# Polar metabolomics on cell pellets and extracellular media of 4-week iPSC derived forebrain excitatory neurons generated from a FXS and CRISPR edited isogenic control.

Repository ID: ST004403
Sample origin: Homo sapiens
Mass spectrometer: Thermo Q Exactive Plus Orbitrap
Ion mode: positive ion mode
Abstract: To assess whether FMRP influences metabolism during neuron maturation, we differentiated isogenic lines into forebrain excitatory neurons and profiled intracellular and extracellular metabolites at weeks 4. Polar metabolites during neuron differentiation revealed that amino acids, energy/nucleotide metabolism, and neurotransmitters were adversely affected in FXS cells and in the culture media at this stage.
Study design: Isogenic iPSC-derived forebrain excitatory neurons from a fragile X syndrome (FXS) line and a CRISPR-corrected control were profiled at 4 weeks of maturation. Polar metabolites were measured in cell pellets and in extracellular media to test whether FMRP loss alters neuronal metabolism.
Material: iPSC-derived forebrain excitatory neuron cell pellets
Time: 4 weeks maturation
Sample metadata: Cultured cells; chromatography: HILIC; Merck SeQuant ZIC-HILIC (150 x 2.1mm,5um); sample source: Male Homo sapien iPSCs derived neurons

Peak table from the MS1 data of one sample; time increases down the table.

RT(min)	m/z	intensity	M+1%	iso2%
0.12	392.288	3.5e4	-	-
0.12	175.087	3.3e4	-	-
0.12	177.066	3.2e4	-	-
0.19	144.077	4.3e4	-	-
0.19	144.113	3.1e4	-	-
0.22	105.034	3.6e4	-	-
0.24	100.113	7.5e5	-	-
0.24	124.112	4.4e4	-	-
0.24	96.064	2.6e4	-	-
0.27	209.190	3.1e4	-	-
0.27	196.133	2.8e4	-	-
0.29	240.181	3.1e4	-	-
0.29	172.112	2.6e4	-	-
0.32	220.119	3.9e4	-	-
0.32	127.123	3.9e4	-	-
0.32	848.768	3.5e4	-	-
0.32	226.123	3.1e4	-	-
0.32	551.632	3.0e4	-	-
0.32	209.103	3.0e4	-	-
0.32	270.316	2.9e4	-	-
0.32	173.137	2.5e4	-	-
0.32	125.038	2.5e4	-	-
0.34	850.783	3.5e4	-	-
0.34	171.077	3.4e4	-	-
0.36	132.166	7.0e4	-	-
0.36	205.086	4.0e4	-	-
0.36	206.154	4.0e4	-	-
0.36	203.121	3.4e4	-	-
0.36	149.108	3.3e4	-	-
0.36	151.112	3.3e4	-	-
0.36	214.217	3.0e4	-	-
0.36	224.165	3.0e4	-	-
0.36	204.138	2.9e4	-	-
0.39	130.154	1.5e5	-	-
0.39	130.155	1.2e5	-	-
0.39	130.166	5.8e4	-	-
0.39	186.149	3.2e4	-	-
0.39	130.207	2.9e4	-	-
0.39	212.128	2.9e4	-	-
0.39	213.094	2.4e4	-	-
0.41	131.165	6.8e4	-	-
0.41	211.144	4.5e4	-	-
0.41	117.091	3.8e4	-	-
0.41	306.072	3.6e4	-	-
0.41	227.139	3.5e4	-	-
0.41	135.055	3.5e4	-	-
0.41	326.280	3.3e4	-	-
0.44	130.163	1.1e5	-	-
0.44	164.093	1.1e5	-	-
0.44	130.170	6.0e4	-	-
0.44	125.091	4.0e4	-	-
0.44	207.018	3.7e4	-	-
0.44	123.075	3.7e4	-	-
0.44	232.181	3.3e4	-	-
0.44	130.168	3.2e4	-	-
0.44	285.124	2.5e4	-	-
0.46	187.144	3.8e4	-	-
0.48	214.253	3.4e4	-	-
0.48	241.180	3.3e4	-	-
0.48	107.086	3.3e4	-	-
0.48	162.066	3.2e4	-	-
0.48	137.065	2.9e4	-	-
0.51	123.117	4.1e4	-	-
0.53	105.045	1.3e5	-	-
0.53	254.175	3.2e4	-	-
0.56	256.263	4.1e4	-	-
0.56	150.091	4.1e4	-	-
0.56	119.090	3.8e4	-	-
0.56	209.103	3.3e4	-	-
0.56	96.064	3.3e4	-	-
0.56	824.768	2.8e4	-	-
0.56	170.129	2.5e4	-	-
0.58	213.233	4.3e4	-	-
0.58	664.456	3.8e4	-	-
0.60	150.027	3.5e4	-	-
0.60	283.165	2.3e4	-	-
0.63	322.910	2.8e4	-	-
0.65	106.066	2.6e4	-	-
0.68	201.123	3.5e4	-	-
0.68	141.085	2.7e4	-	-
0.70	244.933	3.9e4	-	-
0.73	290.269	3.3e4	-	-
0.73	100.087	3.3e4	-	-
0.73	192.077	3.2e4	-	-
0.75	136.112	4.1e4	-	-
0.75	311.269	3.6e4	-	-
0.75	113.083	3.2e4	-	-
0.75	93.041	2.6e4	-	-
0.75	285.335	2.2e4	-	-
0.77	337.296	4.6e4	-	-
0.77	156.113	3.4e4	-	-
0.77	194.154	3.4e4	-	-
0.77	326.280	3.3e4	-	-
0.77	184.097	2.7e4	-	-
0.80	111.075	3.8e4	-	-
0.80	214.217	3.7e4	-	-
0.80	183.088	3.4e4	-	-
0.80	382.877	3.4e4	-	-
0.80	87.045	3.1e4	-	-
0.80	170.154	2.7e4	-	-
0.80	394.353	2.6e4	-	-
0.80	848.291	2.4e4	-	-
0.80	902.815	2.3e4	-	-
0.80	186.088	2.2e4	-	-
0.82	209.165	3.4e4	-	-
0.82	286.238	3.1e4	-	-
0.82	188.107	2.6e4	-	-
0.82	88.079	2.4e4	-	-
0.85	206.154	4.1e4	-	-
0.85	146.118	2.8e4	-	-
0.85	310.201	2.3e4	-	-
0.87	125.038	3.6e4	-	-
0.87	89.060	3.5e4	-	-
0.87	201.160	3.2e4	-	-
0.87	170.129	2.9e4	-	-
0.89	253.191	3.0e4	-	-
0.92	83.050	3.6e4	-	-
0.92	322.910	3.3e4	-	-
0.92	848.768	3.2e4	-	-
0.92	173.129	2.9e4	-	-
0.92	252.159	2.5e4	-	-
0.94	172.112	3.9e4	-	-
0.94	192.102	3.7e4	-	-
0.94	175.090	3.0e4	-	-
0.94	97.065	2.5e4	-	-
0.97	253.216	3.0e4	-	-
0.99	213.094	2.4e4	-	-
1.02	280.162	4.2e4	-	-
1.02	224.165	3.4e4	-	-
1.02	171.077	3.0e4	-	-
1.04	171.138	3.6e4	-	-
1.04	105.070	3.5e4	-	-
1.04	132.077	3.3e4	-	-
1.04	272.258	3.2e4	-	-
1.04	142.159	2.4e4	-	-
1.06	137.090	2.8e4	-	-
1.06	97.992	2.6e4	-	-
1.06	93.045	2.6e4	-	-
1.09	129.055	5.0e4	-	-
1.09	157.134	4.1e4	-	-
1.09	105.034	3.7e4	-	-
1.09	200.128	3.7e4	-	-
1.09	179.082	3.3e4	-	-
1.09	186.149	3.0e4	-	-
1.09	183.088	2.9e4	-	-
1.09	227.139	2.7e4	-	-
1.09	214.253	2.5e4	-	-
1.09	277.180	2.3e4	-	-
1.11	237.196	8.7e5	14	-
1.11	118.087	4.4e5	-	-
1.11	199.217	1.8e5	-	-
1.11	198.149	9.0e4	-	-
1.11	161.071	3.8e4	-	-
1.11	98.985	2.8e4	-	-
1.11	229.236	2.6e4	-	-
1.14	197.103	3.6e4	-	-
1.14	89.060	3.5e4	-	-
1.14	192.077	3.1e4	-	-
1.14	239.212	2.8e4	-	-
1.14	194.104	2.8e4	-	-
1.14	204.138	2.7e4	-	-
1.14	186.185	2.6e4	-	-
1.14	209.129	2.5e4	-	-
1.14	177.102	2.5e4	-	-
1.16	125.038	3.6e4	-	-
1.16	551.632	2.8e4	-	-
1.16	187.144	2.8e4	-	-
1.18	105.111	3.7e4	-	-
1.18	214.108	3.7e4	-	-
1.18	252.159	3.6e4	-	-
1.18	233.078	3.5e4	-	-
1.18	95.024	3.5e4	-	-
1.18	438.379	3.4e4	-	-
1.18	198.185	3.3e4	-	-
1.18	141.085	3.1e4	-	-
1.18	183.102	2.8e4	-	-
1.21	130.123	1.3e5	-	-
1.21	340.315	3.4e4	-	-
1.23	126.078	3.6e4	-	-
1.23	200.093	2.9e4	-	-
1.23	172.146	2.7e4	-	-
1.23	234.135	2.6e4	-	-
1.26	290.269	3.7e4	-	-
1.26	201.160	3.2e4	-	-
1.26	175.090	3.1e4	-	-
1.26	244.191	2.8e4	-	-
1.26	182.081	2.7e4	-	-
1.28	146.118	4.4e4	-	-
1.28	151.112	3.3e4	-	-
1.28	208.133	3.1e4	-	-
1.31	400.887	3.8e4	-	-
1.33	133.064	4.7e4	-	-
1.33	272.258	3.7e4	-	-
1.33	212.106	3.6e4	-	-
1.33	376.306	3.4e4	-	-
1.33	194.129	2.7e4	-	-
1.33	111.075	2.7e4	-	-
1.33	850.783	2.6e4	-	-
1.35	210.197	6.0e4	-	-
1.35	74.080	4.2e4	-	-
1.35	232.170	4.0e4	-	-
1.35	97.992	3.6e4	-	-
1.35	175.131	2.9e4	-	-
1.35	214.180	2.5e4	-	-
1.38	182.190	8.8e4	-	-
1.38	156.991	4.9e4	-	-
1.38	150.027	3.6e4	-	-
1.38	212.128	3.0e4	-	-
1.38	254.175	2.6e4	-	-
1.38	847.292	2.5e4	-	-
1.38	98.985	2.5e4	-	-
1.38	134.118	2.4e4	-	-
1.40	191.129	2.7e4	-	-
1.40	177.102	2.4e4	-	-
1.45	123.075	4.4e4	-	-
1.45	117.091	3.5e4	-	-
1.45	232.181	2.8e4	-	-
1.45	279.101	2.8e4	-	-
1.45	283.165	2.8e4	-	-
1.45	214.253	2.4e4	-	-
1.48	339.312	1.5e5	-	-
1.48	297.242	3.5e4	-	-
1.48	150.128	3.1e4	-	-
1.48	106.066	2.6e4	-	-
1.50	160.901	3.9e4	-	-
1.50	392.287	3.6e4	-	-
1.50	139.062	3.6e4	-	-
1.50	122.060	3.3e4	-	-
1.50	382.877	3.0e4	-	-
1.52	173.082	4.2e4	-	-
1.52	179.118	3.7e4	-	-
1.52	103.132	2.7e4	-	-
1.52	421.173	2.5e4	-	-
1.55	223.169	4.5e4	-	-
1.55	206.025	4.4e4	-	-
1.55	171.077	3.8e4	-	-
1.55	326.280	3.4e4	-	-
1.55	332.279	3.3e4	-	-
1.55	233.078	2.9e4	-	-
1.55	377.229	2.8e4	-	-
1.55	158.093	2.7e4	-	-
1.55	225.123	2.7e4	-	-
1.55	137.090	2.3e4	-	-
1.57	108.056	1.0e5	-	-
1.57	144.077	4.5e4	-	-
1.60	214.108	3.5e4	-	-
1.60	850.784	2.8e4	-	-
1.62	112.087	8.9e5	-	-
1.62	124.087	5.0e5	-	-
1.62	175.098	1.8e5	-	-
1.62	193.109	9.1e4	-	-
1.62	296.052	4.7e4	-	-
1.62	200.201	3.8e4	-	-
1.62	306.072	3.8e4	-	-
1.62	196.133	3.8e4	-	-
1.62	183.088	3.1e4	-	-
1.62	153.091	2.9e4	-	-
1.62	212.085	2.8e4	-	-
1.64	211.181	1.9e5	17	-
1.67	122.072	5.6e5	-	-
1.67	153.077	9.6e4	-	-
1.67	256.059	4.1e4	-	-
1.67	163.087	3.6e4	-	-
1.67	147.113	3.4e4	-	-
1.67	171.138	3.2e4	-	-
1.67	214.217	3.2e4	-	-
1.67	209.103	3.2e4	-	-
1.67	119.061	3.0e4	-	-
1.67	97.992	2.9e4	-	-
1.67	192.088	2.8e4	-	-
1.67	200.165	2.6e4	-	-
1.69	110.072	5.1e5	-	-
1.69	149.082	1.8e5	-	-
1.69	84.056	1.2e5	-	-
1.69	167.093	1.1e5	-	-
1.69	126.103	9.8e4	-	-
1.69	138.103	9.6e4	-	-
1.69	143.118	5.7e4	-	-
1.69	81.070	4.6e4	-	-
1.69	214.144	4.1e4	-	-
1.69	261.110	3.8e4	-	-
1.69	125.091	3.8e4	-	-
1.69	124.112	3.8e4	-	-
1.69	228.146	3.2e4	-	-
1.69	376.306	2.8e4	-	-
1.69	113.046	2.3e4	-	-
1.72	185.201	1.0e5	-	-
1.72	154.990	3.6e4	-	-
1.72	186.149	3.3e4	-	-
1.72	310.201	3.0e4	-	-
1.72	253.191	2.7e4	-	-
1.72	211.144	2.5e4	-	-
1.72	97.065	2.3e4	-	-
1.74	166.975	5.2e4	-	-
1.76	125.082	2.5e5	-	-
1.76	100.051	1.8e5	-	-
1.76	137.107	4.3e4	-	-
1.76	87.045	3.5e4	-	-
1.76	133.064	3.2e4	-	-
1.79	140.082	4.0e5	-	-
1.79	101.071	3.0e5	-	-
1.79	101.035	7.5e4	-	-
1.79	111.067	4.6e4	-	-
1.79	100.087	3.6e4	-	-
1.79	205.086	3.1e4	-	-
1.81	99.056	3.8e5	-	-
1.81	136.087	3.4e5	-	-
1.81	137.082	2.6e5	-	-
1.81	154.098	1.9e5	-	-
1.81	260.072	1.8e5	-	-
1.81	102.067	1.1e5	-	-
1.81	171.186	4.1e4	-	-
1.81	176.082	3.6e4	-	-
1.81	149.096	3.4e4	-	-
1.84	267.174	1.8e5	-	-
1.84	284.197	1.0e5	-	-
1.86	361.274	2.3e5	-	-
1.86	363.289	1.9e5	-	-
1.89	790.560	6.2e5	48	-
1.89	838.559	5.3e5	47	-
1.89	842.588	4.8e5	45	-
1.89	339.289	3.7e5	-	-
1.89	337.274	2.1e5	-	-
1.89	194.085	2.1e5	-	-
1.89	836.543	1.9e5	-	-
1.89	888.570	1.9e5	-	-
1.89	887.564	1.8e5	-	-
1.89	504.324	1.7e5	-	-
1.89	786.529	1.6e5	-	-
1.89	655.566	1.3e5	-	-
1.89	878.574	1.3e5	-	-
1.89	864.572	1.2e5	-	-
1.89	532.355	9.4e4	-	-
1.89	99.067	7.3e4	-	-
1.91	814.559	9.3e5	52	24
1.91	629.551	7.4e5	52	-
1.91	904.590	6.2e5	53	-
1.91	788.545	5.1e5	45	-
1.91	906.604	5.1e5	39	-
1.91	762.528	4.1e5	49	-
1.91	538.520	3.7e5	-	-
1.91	625.519	2.7e5	41	-
1.91	810.528	2.4e5	-	-
1.91	760.512	2.4e5	-	-
1.91	601.519	2.2e5	47	-
1.91	85.077	2.1e5	-	-
1.91	998.289	2.1e5	64	-
1.91	577.519	1.9e5	-	-
1.91	902.575	1.9e5	-	-
1.91	889.578	1.8e5	67	-
1.91	219.174	1.8e5	-	-
1.91	801.552	1.8e5	-	-
1.91	603.535	1.4e5	-	-
1.91	98.097	1.3e5	-	-
1.91	575.503	1.1e5	-	-
1.91	531.408	9.1e4	-	-
1.91	863.561	8.9e4	-	-
1.93	708.512	8.3e5	42	-
1.93	780.589	5.8e5	-	-
1.93	794.568	4.6e5	56	-
1.93	740.522	4.3e5	-	-
1.93	81.505	3.9e5	-	-
1.93	429.373	3.4e5	-	-
1.93	81.170	3.2e5	-	-
1.93	81.618	2.7e5	-	-
1.93	566.551	2.5e5	-	-
1.93	545.457	2.4e5	-	-
1.93	549.452	2.0e5	-	-
1.93	73.717	1.7e5	-	-
1.93	714.507	1.4e5	-	-
1.96	766.537	8.9e5	45	-
1.96	445.120	8.4e5	42	27
1.96	223.064	8.1e5	-	-
1.96	779.230	6.1e5	49	-
1.96	686.179	5.9e5	69	59
1.96	355.069	5.8e5	29	-
1.96	463.130	5.6e5	-	-
1.96	834.600	5.5e5	51	-
1.96	612.163	4.7e5	60	-
1.96	760.199	4.7e5	-	-
1.96	430.380	4.6e5	38	-
1.96	702.542	4.1e5	-	-
1.96	742.537	4.0e5	-	-
1.96	322.078	3.9e5	-	-
1.96	114.074	3.6e5	-	-
1.96	338.341	3.4e5	-	-
1.96	834.218	3.2e5	-	-
1.96	832.584	2.9e5	-	-
1.96	248.059	2.8e5	-	-
1.96	835.220	2.7e5	-	-
1.96	466.175	2.7e5	-	-
1.96	792.554	2.5e5	-	-
1.96	308.025	2.0e5	-	-
1.96	779.577	2.0e5	-	-
1.96	89.842	1.7e5	-	-
1.96	563.467	1.1e5	-	-
1.98	836.616	9.3e5	44	-
1.98	838.630	8.2e5	60	-
1.98	806.569	6.8e5	43	-
1.98	726.542	6.4e5	54	-
